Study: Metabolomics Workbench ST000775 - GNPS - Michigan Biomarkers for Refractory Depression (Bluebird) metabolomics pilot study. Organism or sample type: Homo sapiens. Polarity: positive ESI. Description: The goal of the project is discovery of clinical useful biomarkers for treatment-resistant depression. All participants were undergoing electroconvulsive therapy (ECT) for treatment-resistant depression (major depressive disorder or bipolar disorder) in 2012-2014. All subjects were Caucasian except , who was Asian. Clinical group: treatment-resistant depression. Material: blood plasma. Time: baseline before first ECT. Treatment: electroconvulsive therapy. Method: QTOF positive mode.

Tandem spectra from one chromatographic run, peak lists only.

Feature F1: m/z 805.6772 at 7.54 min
184.073  19; 185.077  1; 622.479  1; 664.571  1; 746.477  1; 746.524  1; 746.609  1; 747.608  8; 776.102  1; 795.626  1; 796.646  1; 803.054  1; 805.668  100

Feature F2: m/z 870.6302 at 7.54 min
184.073  11; 811.559  13; 812.622  100; 870.639  76

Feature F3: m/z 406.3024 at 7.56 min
136.928  12; 149.019  3; 162.946  47; 167.056  13; 184.069  10; 195.042  11; 207.037  15; 223.063  29; 236.232  16; 281.056  22; 297.079  4; 301.191  22; 304.975  18; 321.198  18; 328.016  5; 371.301  25; 371.327  35; 389.280  20; 397.299  100; 397.321  5

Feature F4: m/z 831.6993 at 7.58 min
184.073  28; 773.651  65; 831.688  100

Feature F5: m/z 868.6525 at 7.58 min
184.074  11; 810.603  100; 868.655  40

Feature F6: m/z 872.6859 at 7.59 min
184.073  14; 814.633  100

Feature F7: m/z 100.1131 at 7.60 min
55.057  100; 83.087  72; 100.114  51

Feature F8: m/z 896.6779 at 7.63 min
184.073  11; 713.590  6; 837.576  24; 838.631  100

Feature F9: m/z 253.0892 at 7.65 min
59.063  46; 116.968  72; 134.978  6; 195.036  100; 253.089  12

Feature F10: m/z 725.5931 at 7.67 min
59.063  13; 327.073  4; 362.284  6; 440.202  5; 495.270  21; 496.264  16; 497.266  7; 542.505  20; 551.346  7; 552.313  4; 552.342  19; 553.331  29; 608.399  30; 609.401  34; 663.466  8; 664.456  51; 664.489  5; 665.449  100; 665.482  23; 665.503  18; 666.468  9; 725.597  32

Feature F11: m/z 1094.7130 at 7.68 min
59.066  6; 184.072  6; 184.082  5; 237.076  11; 237.093  11; 429.394  8; 430.376  13; 431.112  15; 431.383  4; 432.119  12; 432.221  8; 649.287  6; 663.451  4; 810.683  9; 900.586  5; 900.641  34; 900.697  100; 990.680  10; 1034.546  5; 1034.589  8; 1077.696  8; 1094.729  85

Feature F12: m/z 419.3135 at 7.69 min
57.073  2; 71.087  3; 86.099  3; 127.152  1; 149.023  18; 162.946  12; 222.009  4; 222.019  1; 262.252  11; 275.173  2; 293.177  3; 298.959  2; 314.987  19; 363.218  3; 380.764  2; 384.285  4; 384.314  9; 402.327  1; 402.345  5; 410.294  3; 410.316  16; 419.315  100

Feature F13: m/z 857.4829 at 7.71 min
116.969  4; 184.073  18; 195.036  55; 799.663  100; 857.478  98

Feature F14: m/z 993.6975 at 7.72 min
184.074  12; 799.664  100; 830.536  5; 933.631  27

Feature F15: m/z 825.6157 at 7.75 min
184.074  100; 185.077  8; 642.570  5; 652.596  5; 653.597  5; 766.552  31; 776.594  8; 777.596  9; 787.668  3; 813.692  24; 814.689  27; 814.725  3; 815.667  5; 815.704  13; 820.145  4; 823.020  3

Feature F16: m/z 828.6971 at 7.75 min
184.071  33; 282.278  3; 628.622  3; 630.608  6; 648.624  47; 666.637  100; 768.511  12; 770.613  30; 809.661  4; 810.621  4; 810.672  17; 810.700  8; 819.688  3; 821.648  5

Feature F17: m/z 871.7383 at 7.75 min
184.074  19; 813.681  100; 871.734  13

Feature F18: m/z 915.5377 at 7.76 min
184.075  4; 195.037  6; 253.088  30; 721.499  100; 813.690  6; 857.455  4; 915.541  5

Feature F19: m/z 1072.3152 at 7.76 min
221.084  2; 223.056  1; 266.988  1; 281.054  6; 341.012  5; 341.033  4; 355.070  16; 371.105  15; 429.092  14; 429.113  1; 445.131  13; 503.111  7; 519.104  1; 577.148  2; 878.616  1; 1037.246  6; 1037.281  11; 1072.313  100

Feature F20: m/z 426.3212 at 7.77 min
86.100  1; 104.112  1; 118.920  1; 125.002  2; 136.932  2; 162.947  18; 163.960  1; 166.062  1; 180.954  3; 184.072  2; 222.022  8; 240.029  2; 243.147  2; 264.271  17; 264.301  1; 307.211  2; 396.780  2; 404.338  1; 417.316  15; 417.344  1; 417.819  2; 426.322  100

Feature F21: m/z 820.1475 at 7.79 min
184.073  7; 586.580  1; 604.608  1; 605.584  1; 605.612  1; 606.619  1; 612.603  3; 613.627  1; 630.621  2; 631.626  2; 636.623  1; 760.631  1; 761.585  3; 762.596  6; 790.079  1; 790.616  4; 790.650  1; 792.568  1; 813.661  2; 813.693  3; 817.514  4; 820.152  100

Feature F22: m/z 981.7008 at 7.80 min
184.074  16; 787.670  100; 981.699  21

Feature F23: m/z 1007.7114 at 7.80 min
184.074  13; 813.685  100; 1007.712  22

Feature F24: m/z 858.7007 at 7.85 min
184.073  12; 800.653  100; 858.698  20

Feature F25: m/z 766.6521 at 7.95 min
184.075  4; 252.267  2; 264.269  21; 282.284  1; 340.368  1; 444.344  1; 467.356  1; 574.594  1; 580.541  2; 581.531  1; 581.556  1; 586.588  10; 588.597  3; 588.621  1; 604.589  1; 604.622  1; 707.511  1; 764.174  1; 764.208  1; 766.651  100

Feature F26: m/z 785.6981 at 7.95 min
184.074  10; 264.268  18; 265.272  11; 587.597  12; 604.604  7; 605.606  42; 623.619  5; 767.658  100

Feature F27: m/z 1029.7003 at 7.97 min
652.601  4; 776.589  11; 835.663  100; 1029.690  17

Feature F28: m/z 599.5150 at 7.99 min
59.063  44; 231.105  10; 405.292  3; 599.514  100

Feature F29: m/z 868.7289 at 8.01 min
184.074  30; 808.705  10; 810.605  100; 824.675  4; 839.144  3

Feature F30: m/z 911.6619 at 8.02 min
184.074  6; 556.364  3; 617.511  3; 791.476  6; 791.511  3; 792.559  4; 839.583  2; 851.471  2; 852.595  4; 852.662  2; 852.692  3; 853.688  67; 911.656  100

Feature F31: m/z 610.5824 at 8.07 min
59.063  40; 147.062  11; 236.236  25; 259.071  7; 283.268  10; 311.272  7; 313.271  20; 313.291  11; 337.276  42; 339.294  15; 355.058  23; 355.073  43; 355.874  12; 369.335  40; 416.205  25; 416.270  13; 575.485  32; 575.510  100; 593.487  35; 593.554  15; 605.042  5; 610.580  100

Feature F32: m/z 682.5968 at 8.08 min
59.064  2; 88.078  29; 339.293  10; 441.202  2; 493.396  4; 496.297  2; 497.259  2; 497.287  4; 552.316  2; 553.339  9; 576.570  3; 577.567  8; 603.546  7; 608.398  2; 609.402  9; 617.537  2; 646.619  6; 664.623  10; 665.405  2; 665.461  34; 665.491  1; 682.604  100

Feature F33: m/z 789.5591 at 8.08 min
116.969  5; 184.074  31; 185.077  4; 195.037  100; 789.555  15

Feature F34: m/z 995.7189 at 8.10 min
184.073  14; 801.682  100; 995.709  24

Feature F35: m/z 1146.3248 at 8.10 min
221.090  1; 266.999  1; 281.051  3; 297.085  1; 341.018  3; 355.069  12; 369.121  1; 371.101  11; 429.087  11; 445.120  9; 503.107  3; 519.137  2; 551.641  1; 577.132  1; 651.138  1; 824.656  1; 889.233  1; 1086.654  1; 1111.291  12; 1111.393  1; 1142.613  1; 1146.324  100

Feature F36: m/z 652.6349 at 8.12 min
59.062  13; 268.269  1; 337.278  1; 353.273  2; 355.284  5; 379.287  6; 381.304  1; 446.373  1; 535.529  1; 575.489  2; 576.567  2; 576.593  1; 594.574  1; 616.583  2; 616.622  2; 617.520  2; 617.554  4; 634.598  4; 634.621  5; 634.663  1; 635.376  2; 652.635  100

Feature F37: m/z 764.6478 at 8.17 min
184.074  8; 282.277  6; 306.277  4; 385.272  5; 465.364  9; 467.376  49; 491.374  71; 493.394  9; 575.501  51; 579.534  100

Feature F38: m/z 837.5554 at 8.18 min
184.073  3; 217.019  14; 643.527  72; 654.613  51; 778.607  100; 837.567  35

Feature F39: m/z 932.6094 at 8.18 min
199.074  25; 219.174  100; 255.136  43; 311.200  28; 654.610  29; 714.452  10; 764.416  19; 764.435  25; 778.565  9; 778.603  19; 820.477  20; 820.505  10; 820.535  17; 850.665  9; 850.701  9; 850.735  8; 872.598  20; 874.641  12; 874.668  51; 874.716  15; 876.547  70; 876.598  24

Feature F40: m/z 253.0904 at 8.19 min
59.063  46; 116.969  79; 134.979  7; 195.037  100; 253.091  9

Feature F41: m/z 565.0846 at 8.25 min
116.969  3; 195.036  23; 268.952  3; 310.996  4; 329.008  11; 371.055  100; 565.085  9

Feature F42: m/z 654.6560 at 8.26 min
59.062  33; 184.075  15; 460.289  3; 551.096  5; 581.241  65; 581.615  7; 618.611  7; 619.554  10; 636.617  10; 637.309  100; 654.665  53

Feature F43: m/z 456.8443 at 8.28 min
118.920  4; 162.947  16; 184.075  5; 222.017  7; 232.987  11; 239.006  7; 292.995  3; 293.014  3; 314.987  27; 333.004  7; 396.990  62; 418.321  34; 418.828  4; 426.831  13; 427.327  100; 427.834  25; 427.847  8; 427.874  4; 436.342  5; 456.850  26

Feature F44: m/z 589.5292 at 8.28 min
59.062  44; 195.032  3; 201.046  3; 233.222  5; 369.350  14; 370.358  18; 395.083  19; 554.430  2; 589.523  100

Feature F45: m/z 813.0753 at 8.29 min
184.073  100; 185.075  3; 278.291  3; 632.614  3; 632.647  6; 650.643  5; 778.661  5; 787.623  5; 788.635  10; 794.676  4; 794.700  8; 809.612  7; 809.675  4; 810.570  5; 810.629  9; 810.675  7

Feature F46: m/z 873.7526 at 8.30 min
184.074  18; 815.699  100; 873.754  13

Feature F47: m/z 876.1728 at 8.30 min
184.074  53; 185.076  3; 654.615  5; 778.605  8; 779.609  6; 815.706  4; 816.619  5; 816.706  8; 817.701  100; 837.682  22; 838.691  14; 845.663  3; 846.168  19; 876.177  45

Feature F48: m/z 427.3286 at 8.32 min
86.098  3; 118.922  1; 136.932  2; 146.875  1; 162.945  20; 180.961  2; 184.077  3; 217.025  2; 222.022  7; 232.989  2; 240.030  3; 264.269  13; 286.215  1; 295.204  3; 308.222  1; 324.331  3; 344.994  2; 406.330  3; 418.326  26; 418.365  2; 418.818  3; 427.330  100

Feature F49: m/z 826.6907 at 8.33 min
184.074  30; 654.614  14; 778.608  32; 815.701  100; 816.702  11

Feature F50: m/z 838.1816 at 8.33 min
654.615  65; 655.619  38; 778.609  100; 779.615  85; 838.187  13

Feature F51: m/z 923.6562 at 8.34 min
341.016  6; 355.066  11; 356.086  3; 371.105  8; 372.098  3; 429.105  3; 430.078  6; 445.130  7; 446.113  8; 779.563  3; 779.619  21; 794.605  3; 837.683  4; 837.706  7; 838.687  76; 839.280  3; 861.649  4; 863.582  4; 865.683  4; 865.714  3; 879.680  3; 923.668  100

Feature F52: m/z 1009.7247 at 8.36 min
184.073  13; 815.701  100; 1009.726  28

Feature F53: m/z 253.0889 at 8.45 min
59.063  46; 88.937  4; 114.952  3; 116.969  85; 134.979  8; 195.037  100; 253.092  10

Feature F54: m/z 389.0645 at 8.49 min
116.968  29; 134.978  5; 195.036  100; 371.054  21; 389.067  7

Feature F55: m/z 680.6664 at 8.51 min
59.063  18; 264.268  2; 381.300  1; 427.009  1; 439.211  1; 495.266  4; 551.324  4; 604.603  5; 607.391  6; 621.039  1; 622.613  1; 662.643  1; 663.451  17; 678.472  1; 678.501  1; 680.666  100

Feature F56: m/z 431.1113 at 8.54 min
116.968  18; 134.979  4; 195.036  69; 237.083  100; 431.110  6

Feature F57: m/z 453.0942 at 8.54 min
217.019  36; 259.066  100; 392.981  4; 453.091  25

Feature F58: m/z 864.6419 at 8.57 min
217.020  5; 670.607  100; 805.624  6; 806.564  5

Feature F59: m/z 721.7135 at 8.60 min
59.062  15; 184.078  4; 236.235  17; 254.241  4; 264.265  13; 368.392  5; 370.353  13; 451.217  19; 485.437  4; 540.802  3; 574.576  4; 580.516  9; 580.535  18; 586.600  17; 604.597  100; 622.609  27; 622.651  3; 630.633  4; 704.502  6; 721.707  9

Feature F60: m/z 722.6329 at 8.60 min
301.216  5; 319.226  8; 369.352  100; 605.602  4; 607.562  3; 687.574  9

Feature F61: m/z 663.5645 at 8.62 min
278.286  23; 279.290  20; 295.228  3; 296.297  5; 369.350  24; 439.210  3; 495.257  7; 551.326  11; 607.378  5; 607.399  6; 627.638  14; 644.630  7; 645.634  100; 663.558  14

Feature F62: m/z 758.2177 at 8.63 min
147.065  2; 184.074  4; 207.032  2; 221.084  4; 225.041  1; 267.000  1; 281.052  19; 295.105  1; 299.064  2; 326.969  2; 341.018  10; 355.071  7; 359.030  1; 369.119  1; 400.986  1; 415.038  6; 429.086  11; 503.106  15; 758.223  100

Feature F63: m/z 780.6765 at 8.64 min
100.114  5; 184.072  9; 221.049  2; 351.193  2; 361.277  2; 479.370  3; 481.396  6; 493.391  3; 507.388  3; 507.406  5; 551.519  2; 575.490  2; 591.528  2; 597.465  3; 597.487  12; 597.520  3; 721.487  25; 733.590  5; 745.625  20; 763.647  6; 778.062  2; 780.666  100
